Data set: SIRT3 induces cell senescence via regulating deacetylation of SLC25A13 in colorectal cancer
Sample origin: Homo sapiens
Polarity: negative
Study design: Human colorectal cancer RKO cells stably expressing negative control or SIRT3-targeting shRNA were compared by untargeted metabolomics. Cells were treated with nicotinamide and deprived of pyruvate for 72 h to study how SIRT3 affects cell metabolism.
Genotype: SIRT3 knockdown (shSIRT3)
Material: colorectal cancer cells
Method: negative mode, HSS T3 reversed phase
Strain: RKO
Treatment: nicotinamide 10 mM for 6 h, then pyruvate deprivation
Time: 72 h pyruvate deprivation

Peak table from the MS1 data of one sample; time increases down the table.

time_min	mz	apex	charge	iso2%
8.56	200.9882	1.3e6	-	-
8.56	285.8818	8.2e5	-	-
8.56	275.8529	5.7e5	-	-
8.56	277.8499	4.9e5	-	-
8.56	416.1482	3.8e5	-	-
8.56	312.9007	3.3e5	-	-
8.56	297.9063	3.2e5	-	-
8.56	287.8787	3.1e5	-	-
8.56	136.0385	2.3e5	-	-
8.56	167.0444	2.2e5	-	-
8.58	220.0636	1.0e6	-	-
8.58	196.9933	4.2e5	-	-
8.58	221.0666	2.8e5	-	-
8.58	201.0755	2.5e5	-	-
8.58	343.0955	2.1e5	-	-
8.58	419.1195	1.9e5	-	-
8.58	170.0806	1.7e5	-	-
8.59	188.0912	1.3e6	-	-
8.59	233.1017	3.5e5	-	-
8.59	138.0542	2.9e5	-	-
8.59	151.0495	2.0e5	-	-
8.59	259.1288	2.0e5	-	-
8.59	193.0716	1.9e5	-	-
8.61	449.2026	4.0e5	-	-
8.61	330.1657	2.9e5	-	-
8.62	289.1005	1.9e6	-	-
8.62	333.0902	8.5e5	-	-
8.62	348.8578	7.5e5	-	-
8.62	309.8551	3.6e5	-	-
8.62	207.8353	3.3e5	-	-
8.62	217.8641	3.1e5	-	-
8.62	224.9198	2.9e5	-	-
8.62	227.8930	2.7e5	-	-
8.62	274.8577	2.1e5	-	-
8.62	537.1817	2.1e5	-	-
8.62	215.1023	1.9e5	-	-
8.64	290.0329	1.3e6	1	-
8.64	252.9150	4.9e5	-	-
8.64	141.8662	4.7e5	-	-
8.64	205.8381	3.5e5	-	-
8.64	270.0609	3.5e5	-	-
8.64	209.9885	2.9e5	-	-
8.64	321.0901	2.0e5	-	-
8.64	243.0319	1.9e5	-	-
8.64	464.1692	1.8e5	-	-
8.66	244.0637	1.8e6	1	-
8.66	189.8564	1.7e6	-	-
8.66	159.0645	1.5e6	-	-
8.66	138.0290	4.4e5	-	-
8.66	225.0063	3.7e5	-	-
8.66	197.8064	3.3e5	-	-
8.66	260.0587	3.1e5	-	-
8.66	545.1905	2.9e5	-	-
8.66	188.0372	1.9e5	-	-
8.66	170.0554	1.8e5	-	-
8.68	759.1765	9.2e5	1	-
8.68	462.1900	8.7e5	1	-
8.68	274.1109	8.0e5	-	-
8.68	515.1797	7.0e5	1	-
8.68	340.8525	1.9e5	-	-
8.68	273.0905	1.8e5	-	-
8.68	229.1181	1.8e5	-	-
8.69	500.1692	6.4e5	-	-
8.71	221.9014	8.1e5	-	-
8.71	241.1181	7.9e5	-	-
8.71	215.8671	5.6e5	-	-
8.71	171.0104	3.7e5	-	-
8.71	916.4236	3.6e5	-	-
8.71	223.8985	3.0e5	-	-
8.71	189.0390	2.9e5	-	-
8.72	190.0493	1.0e6	-	-
8.72	157.0491	3.1e5	-	-
8.72	151.0383	3.0e5	-	-
8.72	335.1600	2.5e5	-	-
8.74	97.0388	2.5e5	-	-
8.74	209.9174	2.4e5	-	-
8.76	152.0335	2.3e5	-	-
8.78	321.8708	1.9e5	-	-
8.79	122.8923	5.1e5	-	-
8.79	191.8535	3.0e5	-	-
8.79	549.1647	2.0e5	-	-
8.79	315.1911	1.9e5	-	-
8.81	264.9430	1.2e6	1	11
8.81	312.0713	6.3e5	-	-
8.81	497.3328	5.8e5	-	-
8.81	514.3226	5.5e5	-	-
8.81	233.0054	3.7e5	-	-
8.81	321.1079	3.2e5	-	-
8.81	93.0327	2.9e5	-	-
8.81	301.1578	2.7e5	-	-
8.81	172.0056	2.1e5	-	-
8.81	281.9331	2.1e5	-	-
8.83	178.0493	1.2e6	-	-
8.83	128.0157	7.2e5	-	-
8.83	309.9405	5.5e5	-	-
8.83	305.9461	2.5e5	-	-
8.83	281.9455	2.1e5	-	-
8.83	317.9362	2.0e5	-	-
8.83	254.9140	1.8e5	-	-
8.84	169.9900	2.0e6	-	-
8.84	126.0000	1.7e6	-	-
8.84	164.0448	5.7e5	-	-
8.84	127.0494	4.2e5	-	-
8.84	315.9205	3.0e5	-	-
8.84	139.0494	2.9e5	-	-
8.84	212.0551	2.7e5	-	-
8.84	367.1318	2.3e5	-	-
8.84	113.0589	1.8e5	-	-
8.86	640.1728	1.8e6	1	9
8.86	228.0500	1.2e6	-	-
8.86	284.0764	8.3e5	-	-
8.86	226.0707	4.7e5	-	-
8.86	140.0335	3.3e5	-	-
8.86	196.0600	3.2e5	-	-
8.86	372.9724	2.7e5	-	-
8.86	362.9436	2.6e5	-	-
8.86	352.9148	2.5e5	-	-
8.86	305.8594	1.8e5	-	-
8.86	155.0333	1.7e5	-	-
8.87	154.0492	4.0e5	-	-
8.87	123.9446	3.8e5	-	-
8.87	245.0403	3.5e5	-	-
8.87	349.8665	3.0e5	-	-
8.87	227.0118	2.5e5	-	-
8.87	212.8832	2.1e5	-	-
8.87	218.0212	1.7e5	-	-
8.89	103.9183	1.6e6	-	-
8.89	246.0429	1.2e6	-	-
8.89	189.9300	5.9e5	-	-
8.89	188.9315	5.3e5	-	-
8.89	548.1453	4.8e5	-	-
8.89	104.9261	4.3e5	-	-
8.89	102.9468	4.2e5	-	-
8.89	261.0690	2.4e5	-	-
8.89	195.9045	2.0e5	-	-
8.91	178.9761	3.0e5	-	-
8.91	182.8950	2.2e5	-	-
8.91	118.8978	1.9e5	-	-
8.91	310.8633	1.8e5	-	-
8.92	307.8547	1.0e6	-	-
8.92	225.8959	7.5e5	-	-
8.92	87.9234	4.7e5	-	-
8.92	233.9292	4.6e5	-	-
8.92	276.0865	4.4e5	-	-
8.92	349.1755	2.3e5	-	-
8.94	146.9368	2.0e6	-	-
8.94	241.8976	1.7e6	1	-
8.94	224.9074	1.2e6	-	-
8.94	336.8573	8.0e5	1	69
8.94	180.8979	6.4e5	-	-
8.94	258.9147	4.7e5	-	-
8.94	308.8630	3.2e5	-	-
8.94	105.9340	2.8e5	-	-
8.94	211.8725	2.7e5	-	-
8.96	380.1561	1.8e6	-	-
8.96	352.8525	3.5e5	-	-
8.96	170.8691	2.4e5	-	-
8.96	163.9270	2.0e5	-	-
8.96	138.0542	2.0e5	-	-
8.96	185.8640	1.8e5	-	-
8.96	213.8695	1.8e5	-	-
8.97	207.9171	1.1e6	-	-
8.97	197.8882	9.2e5	-	-
8.97	474.1087	5.0e5	1	-
8.97	260.0767	2.3e5	-	-
8.99	199.8853	3.1e5	-	-
8.99	226.9077	2.7e5	-	-
8.99	245.8935	2.4e5	-	-
8.99	209.0440	2.3e5	-	-
9.01	216.8754	9.2e5	-	-
9.01	243.8980	6.2e5	-	-
9.01	168.8853	3.2e5	-	-
9.01	143.8633	3.0e5	-	-
9.01	434.1948	2.2e5	-	-
9.01	186.8960	2.1e5	-	-
9.01	559.2058	1.9e5	-	-
9.02	337.9957	4.1e5	-	-
9.02	130.0855	3.8e5	-	-
9.02	260.0529	3.0e5	-	-
9.04	447.1360	1.2e6	-	-
9.04	306.0753	8.3e5	-	-
9.04	230.1021	2.1e5	-	-
9.04	196.0712	1.8e5	-	-
9.06	470.1582	6.9e5	-	-
9.07	202.1069	1.6e6	1	-
9.07	131.0695	1.6e6	-	-
9.07	513.1528	8.9e5	1	-
9.07	194.9227	6.6e5	-	-
9.07	248.9206	2.6e5	-	-
9.07	179.9346	1.8e5	-	-
9.09	205.9343	2.8e5	-	-
9.09	92.9271	2.8e5	-	-
9.09	432.1792	2.1e5	-	-
9.09	126.8791	1.9e5	-	-
9.11	253.0705	9.1e5	-	-
9.11	312.1130	2.7e5	-	-
9.11	217.1067	2.4e5	-	-
9.11	184.0963	2.2e5	-	-
9.12	315.1734	9.8e5	-	-
9.12	394.1425	6.8e5	-	-
